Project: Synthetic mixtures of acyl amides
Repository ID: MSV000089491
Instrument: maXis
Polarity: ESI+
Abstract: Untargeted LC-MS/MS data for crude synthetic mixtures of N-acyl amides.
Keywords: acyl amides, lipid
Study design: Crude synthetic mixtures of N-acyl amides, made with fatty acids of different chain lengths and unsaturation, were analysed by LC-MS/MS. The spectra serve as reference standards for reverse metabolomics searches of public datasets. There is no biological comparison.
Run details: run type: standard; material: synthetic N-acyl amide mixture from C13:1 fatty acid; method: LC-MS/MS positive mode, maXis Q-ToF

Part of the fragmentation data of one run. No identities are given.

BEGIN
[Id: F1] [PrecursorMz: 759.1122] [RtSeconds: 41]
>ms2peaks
mz 121.065 relInt 48
mz 122.067 relInt 4
mz 138.090 relInt 17
mz 622.028 relInt 100
mz 623.032 relInt 13
END

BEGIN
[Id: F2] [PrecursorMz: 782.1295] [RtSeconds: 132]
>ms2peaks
mz 144.080 relInt 100
mz 145.083 relInt 8
mz 161.108 relInt 18
mz 622.031 relInt 15
END

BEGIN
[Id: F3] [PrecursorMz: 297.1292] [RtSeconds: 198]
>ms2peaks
mz 107.048 relInt 42
mz 120.084 relInt 4
mz 121.027 relInt 7
mz 122.034 relInt 10
mz 123.082 relInt 7
mz 137.059 relInt 100
mz 138.061 relInt 6
mz 147.053 relInt 8
mz 148.075 relInt 6
mz 149.073 relInt 8
mz 150.066 relInt 6
mz 161.071 relInt 5
mz 162.056 relInt 5
mz 175.052 relInt 5
mz 176.058 relInt 32
mz 188.072 relInt 5
mz 191.081 relInt 16
mz 236.098 relInt 4
mz 237.100 relInt 14
mz 248.100 relInt 7
mz 249.096 relInt 7
mz 253.096 relInt 13
mz 254.107 relInt 29
mz 264.091 relInt 5
mz 265.096 relInt 29
mz 266.107 relInt 6
mz 282.099 relInt 15
mz 295.114 relInt 7
END

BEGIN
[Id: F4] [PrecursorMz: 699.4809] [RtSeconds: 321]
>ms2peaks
mz 110.071 relInt 18
mz 156.076 relInt 42
mz 304.239 relInt 6
mz 350.244 relInt 100
mz 351.247 relInt 21
END

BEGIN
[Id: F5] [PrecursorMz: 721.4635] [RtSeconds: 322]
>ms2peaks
mz 156.077 relInt 9
mz 160.048 relInt 10
mz 178.060 relInt 6
mz 235.165 relInt 5
mz 350.244 relInt 27
mz 372.226 relInt 100
mz 373.230 relInt 22
mz 392.206 relInt 4
END

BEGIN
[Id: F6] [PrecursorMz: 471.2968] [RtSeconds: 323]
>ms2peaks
mz 96.045 relInt 8
mz 120.054 relInt 9
mz 123.042 relInt 5
mz 135.081 relInt 4
mz 150.063 relInt 5
mz 162.063 relInt 4
mz 164.082 relInt 8
mz 188.083 relInt 6
mz 190.060 relInt 100
mz 191.065 relInt 16
mz 202.099 relInt 8
mz 214.098 relInt 7
mz 230.093 relInt 26
mz 231.122 relInt 9
mz 232.108 relInt 9
mz 241.107 relInt 8
mz 242.093 relInt 31
mz 248.103 relInt 7
mz 259.120 relInt 16
mz 341.278 relInt 4
mz 425.285 relInt 5
mz 453.277 relInt 6
mz 471.295 relInt 9
END

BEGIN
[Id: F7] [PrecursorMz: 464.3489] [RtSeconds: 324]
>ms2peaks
mz 95.061 relInt 23
mz 112.086 relInt 25
mz 123.055 relInt 6
mz 140.081 relInt 7
mz 217.133 relInt 8
mz 235.144 relInt 92
mz 236.146 relInt 18
mz 252.172 relInt 44
mz 253.160 relInt 20
mz 270.183 relInt 18
mz 306.255 relInt 22
mz 307.256 relInt 5
mz 428.328 relInt 5
mz 446.338 relInt 100
mz 447.342 relInt 42
mz 464.350 relInt 54
END

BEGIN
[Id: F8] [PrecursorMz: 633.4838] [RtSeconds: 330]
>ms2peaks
mz 306.254 relInt 10
mz 328.236 relInt 100
mz 329.240 relInt 22
END

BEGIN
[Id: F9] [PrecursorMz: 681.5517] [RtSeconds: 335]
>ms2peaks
mz 84.081 relInt 18
mz 130.086 relInt 7
mz 147.113 relInt 11
mz 278.249 relInt 26
mz 279.252 relInt 5
mz 341.280 relInt 100
mz 342.285 relInt 30
END

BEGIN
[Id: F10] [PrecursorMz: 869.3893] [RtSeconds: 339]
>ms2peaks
mz 122.028 relInt 7
mz 175.150 relInt 5
mz 227.147 relInt 7
mz 241.031 relInt 58
mz 268.169 relInt 6
mz 286.183 relInt 11
mz 314.180 relInt 25
mz 315.179 relInt 4
mz 316.193 relInt 18
mz 389.195 relInt 8
mz 435.199 relInt 100
mz 436.203 relInt 27
mz 437.197 relInt 12
END

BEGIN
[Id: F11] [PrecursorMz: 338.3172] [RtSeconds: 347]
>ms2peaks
mz 99.090 relInt 7
mz 252.233 relInt 100
mz 253.235 relInt 18
mz 338.319 relInt 19
END

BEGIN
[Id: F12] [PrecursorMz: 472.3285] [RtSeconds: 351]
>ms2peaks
mz 123.039 relInt 5
mz 139.074 relInt 5
mz 174.055 relInt 6
mz 189.084 relInt 6
mz 202.087 relInt 42
mz 219.115 relInt 27
mz 236.147 relInt 9
mz 244.109 relInt 74
mz 245.111 relInt 14
mz 261.136 relInt 80
mz 262.133 relInt 19
mz 413.281 relInt 68
mz 414.286 relInt 25
mz 430.309 relInt 46
mz 431.309 relInt 12
mz 455.302 relInt 60
mz 456.306 relInt 17
mz 472.331 relInt 100
END

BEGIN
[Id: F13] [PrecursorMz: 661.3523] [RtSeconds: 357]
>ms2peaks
mz 148.003 relInt 100
mz 342.171 relInt 92
mz 343.173 relInt 20
mz 344.162 relInt 5
mz 380.170 relInt 7
mz 485.182 relInt 6
END

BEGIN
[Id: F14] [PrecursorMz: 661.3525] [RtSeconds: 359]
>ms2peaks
mz 148.004 relInt 100
mz 342.172 relInt 88
mz 343.174 relInt 14
mz 344.168 relInt 7
mz 360.167 relInt 5
mz 380.171 relInt 7
mz 485.182 relInt 8
END

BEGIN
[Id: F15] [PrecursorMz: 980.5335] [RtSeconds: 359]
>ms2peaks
mz 148.003 relInt 15
mz 342.171 relInt 100
mz 343.175 relInt 15
mz 344.170 relInt 6
mz 663.331 relInt 7
mz 664.331 relInt 4
END

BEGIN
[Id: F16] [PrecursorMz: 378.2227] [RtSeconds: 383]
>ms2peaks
mz 95.051 relInt 3
mz 123.084 relInt 5
mz 138.055 relInt 6
mz 166.047 relInt 10
mz 184.059 relInt 12
mz 378.227 relInt 100
END

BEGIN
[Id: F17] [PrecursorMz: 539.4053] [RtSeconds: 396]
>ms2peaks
mz 121.064 relInt 5
mz 123.042 relInt 4
mz 209.078 relInt 7
mz 223.091 relInt 4
mz 249.112 relInt 4
mz 251.125 relInt 6
mz 252.231 relInt 61
mz 253.234 relInt 12
mz 254.212 relInt 46
mz 255.210 relInt 10
mz 266.250 relInt 7
mz 267.253 relInt 5
mz 268.224 relInt 5
mz 277.147 relInt 6
mz 295.109 relInt 4
mz 519.451 relInt 6
mz 520.457 relInt 6
mz 536.476 relInt 100
mz 537.482 relInt 61
END

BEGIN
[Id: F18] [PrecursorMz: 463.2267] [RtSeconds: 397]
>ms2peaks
mz 181.042 relInt 6
mz 195.035 relInt 7
mz 206.027 relInt 31
mz 210.022 relInt 13
mz 223.054 relInt 67
mz 224.056 relInt 9
mz 225.051 relInt 5
mz 234.021 relInt 6
mz 252.034 relInt 29
mz 253.036 relInt 5
mz 269.059 relInt 100
mz 270.063 relInt 15
mz 271.058 relInt 5
END

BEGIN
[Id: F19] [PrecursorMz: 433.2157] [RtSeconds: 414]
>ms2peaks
mz 95.084 relInt 11
mz 164.017 relInt 8
mz 178.031 relInt 83
mz 179.033 relInt 5
mz 192.013 relInt 14
mz 195.059 relInt 58
mz 196.061 relInt 6
mz 197.054 relInt 5
mz 204.012 relInt 8
mz 221.042 relInt 4
mz 222.023 relInt 100
mz 223.024 relInt 13
mz 224.020 relInt 5
mz 237.072 relInt 4
mz 239.050 relInt 73
mz 240.051 relInt 8
mz 241.048 relInt 5
mz 389.227 relInt 9
mz 398.177 relInt 4
mz 415.209 relInt 5
END

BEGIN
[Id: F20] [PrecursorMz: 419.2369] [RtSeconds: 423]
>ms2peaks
mz 149.005 relInt 18
mz 166.030 relInt 7
mz 208.043 relInt 100
mz 209.046 relInt 12
mz 210.039 relInt 5
mz 225.069 relInt 30
END

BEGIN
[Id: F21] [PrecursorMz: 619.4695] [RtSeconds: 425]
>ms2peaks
mz 116.070 relInt 79
mz 117.074 relInt 5
mz 264.232 relInt 6
mz 310.239 relInt 100
mz 311.242 relInt 20
END

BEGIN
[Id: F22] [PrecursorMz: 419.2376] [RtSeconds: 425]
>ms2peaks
mz 149.006 relInt 10
mz 166.031 relInt 7
mz 208.043 relInt 100
mz 209.045 relInt 12
mz 225.069 relInt 63
mz 226.072 relInt 7
END

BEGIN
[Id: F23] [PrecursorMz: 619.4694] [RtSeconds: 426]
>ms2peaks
mz 116.070 relInt 85
mz 117.073 relInt 5
mz 264.233 relInt 6
mz 310.239 relInt 100
mz 311.242 relInt 20
END

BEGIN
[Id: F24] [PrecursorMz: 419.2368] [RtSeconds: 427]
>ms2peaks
mz 149.005 relInt 10
mz 166.032 relInt 7
mz 180.048 relInt 5
mz 208.043 relInt 100
mz 209.046 relInt 12
mz 225.069 relInt 62
mz 226.072 relInt 7
END

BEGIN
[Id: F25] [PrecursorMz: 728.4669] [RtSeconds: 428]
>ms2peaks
mz 116.070 relInt 63
mz 225.069 relInt 10
mz 264.231 relInt 6
mz 310.238 relInt 100
mz 311.241 relInt 19
mz 419.236 relInt 5
END

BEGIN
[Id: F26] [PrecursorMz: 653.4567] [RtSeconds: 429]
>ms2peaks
mz 104.052 relInt 4
mz 116.070 relInt 77
mz 117.074 relInt 4
mz 150.058 relInt 21
mz 264.233 relInt 6
mz 310.238 relInt 100
mz 311.242 relInt 21
mz 344.226 relInt 4
END

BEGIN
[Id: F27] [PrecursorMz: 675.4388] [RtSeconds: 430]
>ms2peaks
mz 332.220 relInt 100
mz 333.223 relInt 20
mz 366.207 relInt 32
mz 367.211 relInt 6
END

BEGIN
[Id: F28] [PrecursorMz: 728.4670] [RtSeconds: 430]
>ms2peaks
mz 104.051 relInt 5
mz 123.043 relInt 8
mz 137.058 relInt 7
mz 150.059 relInt 13
mz 179.108 relInt 6
mz 209.076 relInt 7
mz 237.113 relInt 8
mz 253.143 relInt 5
mz 296.216 relInt 5
mz 298.218 relInt 5
mz 310.239 relInt 9
mz 312.150 relInt 5
mz 354.158 relInt 5
mz 356.195 relInt 10
mz 369.267 relInt 14
mz 382.187 relInt 32
mz 383.174 relInt 15
mz 385.178 relInt 9
mz 386.194 relInt 5
mz 388.190 relInt 100
mz 389.195 relInt 15
mz 419.235 relInt 6
mz 500.323 relInt 6
mz 694.487 relInt 38
mz 695.495 relInt 23
mz 696.494 relInt 5
mz 711.399 relInt 5
mz 712.501 relInt 10
END

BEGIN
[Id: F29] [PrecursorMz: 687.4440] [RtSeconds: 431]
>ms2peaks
mz 104.053 relInt 18
mz 133.032 relInt 12
mz 150.058 relInt 100
mz 151.061 relInt 6
mz 152.055 relInt 4
mz 296.223 relInt 19
mz 298.221 relInt 4
mz 344.226 relInt 24
mz 345.229 relInt 5
END

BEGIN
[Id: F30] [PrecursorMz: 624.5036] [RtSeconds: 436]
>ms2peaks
mz 95.086 relInt 4
mz 118.086 relInt 100
mz 119.089 relInt 6
mz 266.249 relInt 15
mz 294.244 relInt 6
mz 312.254 relInt 40
mz 313.257 relInt 7
mz 622.030 relInt 6
END
